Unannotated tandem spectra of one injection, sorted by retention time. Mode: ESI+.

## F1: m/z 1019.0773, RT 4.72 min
464.2824 (59)
465.2847 (19)
482.2895 (23)
483.3027 (7)
500.3022 (37)
501.3055 (9)
504.2750 (8)
522.2853 (100)
523.2891 (23)
524.2873 (7)

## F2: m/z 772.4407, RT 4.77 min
339.2675 (8)
464.2833 (100)
465.2836 (32)
466.2831 (8)
482.2979 (12)
500.3032 (7)
504.2727 (21)
522.2887 (45)
523.2844 (16)
544.2664 (16)

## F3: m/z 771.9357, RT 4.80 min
184.0737 (15)
339.2674 (16)
464.2804 (100)
465.2857 (46)
466.2805 (11)
482.2915 (18)
504.2786 (24)
522.2877 (53)
523.2901 (20)
544.2693 (19)

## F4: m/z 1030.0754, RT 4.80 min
464.2816 (100)
465.2861 (42)
466.2729 (10)
482.2987 (25)
500.3085 (15)
504.2685 (11)
522.2863 (39)
523.2903 (16)
544.2692 (29)
545.2776 (13)

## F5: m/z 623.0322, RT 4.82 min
393.9705 (27)
413.9748 (12)
415.9716 (13)
455.9885 (25)
475.9954 (25)
477.9879 (40)
540.0054 (99)
541.0060 (15)
558.0176 (32)
623.0325 (100)

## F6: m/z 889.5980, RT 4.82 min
339.2669 (7)
464.2813 (100)
465.2843 (28)
466.2817 (8)
482.2899 (10)
483.2968 (3)
500.3072 (8)

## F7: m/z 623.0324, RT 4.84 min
331.9520 (11)
393.9726 (24)
413.9762 (17)
415.9704 (15)
455.9894 (17)
475.9901 (22)
477.9884 (40)
540.0065 (95)
558.0201 (35)
623.0308 (100)

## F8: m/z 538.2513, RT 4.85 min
104.1043 (8)
125.0011 (4)
184.0742 (100)
185.0777 (8)
502.2155 (6)
518.3155 (3)
520.2347 (12)
536.3341 (3)
538.2496 (59)

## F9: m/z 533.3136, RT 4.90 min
104.1070 (8)
184.0732 (100)
253.1971 (8)
381.3150 (18)
399.3228 (22)
400.3155 (9)
473.2338 (10)
475.2482 (10)
531.2888 (19)
533.3108 (33)

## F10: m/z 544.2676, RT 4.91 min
104.1078 (7)
109.0656 (6)
124.9938 (5)
184.0738 (67)
186.0712 (5)
249.1428 (5)
366.3032 (11)
464.2827 (5)
542.2646 (11)
544.2678 (100)

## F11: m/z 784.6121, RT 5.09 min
321.2575 (3)
339.2674 (11)
355.2627 (5)
356.2932 (100)
357.2913 (29)
358.2982 (5)
374.3033 (23)
375.3077 (7)

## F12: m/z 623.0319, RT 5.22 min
331.9520 (14)
393.9695 (22)
413.9725 (15)
415.9729 (15)
455.9872 (19)
475.9966 (22)
477.9895 (38)
540.0054 (100)
558.0186 (33)
623.0311 (88)

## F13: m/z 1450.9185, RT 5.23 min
466.2974 (94)
467.3016 (27)
482.2931 (27)
484.3064 (49)
485.3141 (17)
965.6028 (13)
967.6131 (100)
968.6149 (58)
969.6160 (29)
970.6217 (10)

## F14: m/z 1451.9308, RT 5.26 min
466.2974 (100)
467.3004 (29)
482.2927 (24)
484.3078 (55)
485.3103 (13)
965.5997 (12)
966.5979 (10)
967.6136 (99)
968.6178 (61)
969.6141 (27)

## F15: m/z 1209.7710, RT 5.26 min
466.2979 (100)
467.3009 (30)
468.2957 (9)
482.2947 (14)
483.2956 (6)
484.3077 (29)
485.3067 (11)
967.6165 (34)
968.6140 (18)
969.6268 (9)

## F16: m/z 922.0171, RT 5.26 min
184.0741 (5)
341.2609 (3)
383.2880 (4)
435.2075 (2)
466.2953 (12)
467.2742 (2)
482.2727 (3)
522.2365 (2)
528.2509 (2)
922.0108 (100)

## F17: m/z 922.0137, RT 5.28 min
109.0734 (3)
184.0745 (10)
341.2852 (5)
383.2972 (5)
466.2932 (16)
467.3015 (8)
528.2707 (11)
536.3297 (7)
790.0018 (5)
922.0110 (100)

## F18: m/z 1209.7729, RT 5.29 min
466.2983 (100)
467.3018 (34)
468.2901 (9)
482.2892 (9)
484.3046 (28)
485.3055 (12)
506.2972 (6)
967.6161 (23)
968.6286 (14)
969.6241 (11)

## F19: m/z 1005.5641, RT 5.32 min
466.2990 (90)
467.3013 (37)
488.2765 (35)
504.2552 (38)
506.2912 (52)
522.2784 (23)
528.2724 (34)
969.5422 (100)
970.5439 (61)
971.5570 (30)

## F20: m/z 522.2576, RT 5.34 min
148.0024 (48)
184.0723 (38)
341.2813 (13)
486.2588 (20)
504.2404 (44)
519.2781 (14)
519.3029 (16)
519.3697 (15)
520.2368 (18)
522.2526 (100)

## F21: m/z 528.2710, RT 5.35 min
184.0593 (2)
184.0747 (3)
190.0915 (2)
197.1323 (2)
331.2048 (2)
353.2992 (2)
399.2465 (2)
526.2647 (10)
526.3193 (2)
528.2706 (100)

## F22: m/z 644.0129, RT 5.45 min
184.0692 (100)
203.1118 (32)
555.2650 (67)
573.2853 (80)
629.3768 (24)
641.3359 (86)
641.3849 (33)
642.3404 (57)
642.3737 (40)
644.0076 (61)

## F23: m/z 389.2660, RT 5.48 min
107.0883 (10)
133.1043 (15)
145.1009 (12)
149.0895 (8)
159.1098 (8)
241.1626 (9)
309.2656 (9)
371.2515 (43)
387.2535 (11)
389.2624 (100)

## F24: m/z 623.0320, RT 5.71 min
331.9540 (13)
393.9689 (23)
415.9741 (15)
455.9843 (22)
475.9884 (21)
477.9889 (33)
540.0057 (100)
541.0111 (13)
558.0174 (29)
623.0310 (72)

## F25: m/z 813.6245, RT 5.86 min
115.0760 (7)
184.0730 (100)
185.0778 (11)
201.1652 (9)
229.1986 (9)
371.2933 (43)
518.3383 (7)
811.4166 (6)
811.4587 (12)
811.4984 (15)

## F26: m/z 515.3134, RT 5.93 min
104.1069 (31)
146.9808 (14)
313.2711 (16)
459.2468 (100)
460.2516 (8)

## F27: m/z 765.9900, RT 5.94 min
104.1064 (11)
184.0730 (100)
185.0793 (18)
421.2396 (8)
459.2513 (15)
496.3434 (12)
518.3217 (22)
544.3369 (8)
763.4387 (10)
763.4973 (8)

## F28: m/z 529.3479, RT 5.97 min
104.1088 (6)
146.9831 (9)
184.0681 (16)
240.0985 (4)
511.3334 (23)
512.3167 (6)
512.3545 (5)
513.3523 (7)
527.3051 (9)
529.3499 (100)

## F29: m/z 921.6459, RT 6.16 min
147.1165 (7)
175.1519 (9)
184.0724 (29)
203.1820 (14)
385.3117 (6)
464.2823 (16)
465.3014 (100)
466.3040 (35)
467.2906 (10)
545.2906 (15)

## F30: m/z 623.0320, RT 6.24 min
184.0724 (100)
393.9701 (19)
413.9733 (15)
415.9690 (14)
455.9848 (20)
475.9967 (24)
477.9908 (34)
540.0059 (86)
558.0168 (32)
623.0359 (85)

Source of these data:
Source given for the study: animalia
Instrument: maXis
Preparation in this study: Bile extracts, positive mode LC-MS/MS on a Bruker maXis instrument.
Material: bile
Method: positive mode LC-MS/MS, maXis
Data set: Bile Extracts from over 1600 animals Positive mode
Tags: Bile Acids, Animals, Bile Salts
Repository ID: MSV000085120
